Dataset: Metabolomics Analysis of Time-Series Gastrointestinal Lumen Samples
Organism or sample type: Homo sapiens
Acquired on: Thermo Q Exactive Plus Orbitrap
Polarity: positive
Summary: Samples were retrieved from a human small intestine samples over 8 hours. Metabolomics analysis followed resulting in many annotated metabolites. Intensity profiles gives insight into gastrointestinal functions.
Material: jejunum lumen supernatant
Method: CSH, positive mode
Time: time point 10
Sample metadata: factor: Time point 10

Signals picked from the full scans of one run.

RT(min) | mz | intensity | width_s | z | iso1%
4.42 | 198.1959 | 1.5e5 | 13 | - | -
4.43 | 465.3733 | 3.6e5 | 4 | 1 | 34
4.43 | 488.4483 | 2.8e5 | 4 | 1 | 42
4.44 | 736.5516 | 5.2e5 | 3 | 1 | 44
4.44 | 414.3019 | 2.2e5 | 4 | 1 | 18
4.44 | 759.6277 | 2.0e5 | 4 | 1 | 60
4.44 | 808.5742 | 1.7e5 | 4 | 1 | 50
4.44 | 437.3617 | 1.6e5 | 4 | 1 | 32
4.45 | 754.5416 | 7.0e5 | 5 | 1 | 50
4.45 | 758.5340 | 2.6e5 | 3 | 1 | 63
4.46 | 447.3486 | 8.8e5 | 13 | 1 | 33
4.46 | 469.3308 | 7.0e5 | 5 | 1 | 33
4.46 | 548.4695 | 3.1e5 | 4 | 1 | 46
4.46 | 218.9207 | 1.5e5 | 14 | - | -
4.47 | 472.9040 | 1.7e5 | 10 | - | -
4.47 | 534.8751 | 1.4e5 | 5 | - | -
4.48 | 278.8945 | 1.4e5 | 10 | - | -
4.49 | 187.0624 | 3.0e5 | 68 | - | -
4.49 | 420.8868 | 1.9e5 | 12 | - | -
4.49 | 429.2419 | 4.4e5 | 10 | 1 | 32
4.49 | 214.0366 | 4.0e5 | 8 | - | -
4.49 | 774.5642 | 2.4e5 | 7 | 1 | 49
4.49 | 352.8991 | 2.0e5 | 12 | - | -
4.50 | 462.1487 | 3.4e5 | 4 | 1 | 36
4.52 | 688.5541 | 8.6e5 | 3 | 1 | 59
4.52 | 742.5410 | 2.2e5 | 3 | 1 | 18
4.52 | 415.2742 | 2.1e5 | 30 | - | -
4.52 | 803.5457 | 1.9e5 | 4 | - | -
4.52 | 225.2101 | 1.9e5 | 11 | - | -
4.52 | 488.8746 | 1.4e5 | 6 | - | -
4.52 | 710.5359 | 1.9e5 | 3 | - | -
4.52 | 705.5804 | 1.7e5 | 4 | 1 | 61
4.52 | 424.8985 | 1.5e5 | 8 | - | -
4.53 | 718.5411 | 5.7e5 | 4 | 1 | 42
4.53 | 198.1786 | 1.8e5 | 4 | - | -
4.53 | 740.5235 | 1.4e5 | 3 | 1 | 65
4.54 | 142.0044 | 4.0e5 | 23 | - | -
4.54 | 214.1096 | 2.1e5 | 9 | - | -
4.54 | 180.1027 | 1.4e5 | 6 | - | -
4.54 | 315.2114 | 1.4e5 | 8 | - | -
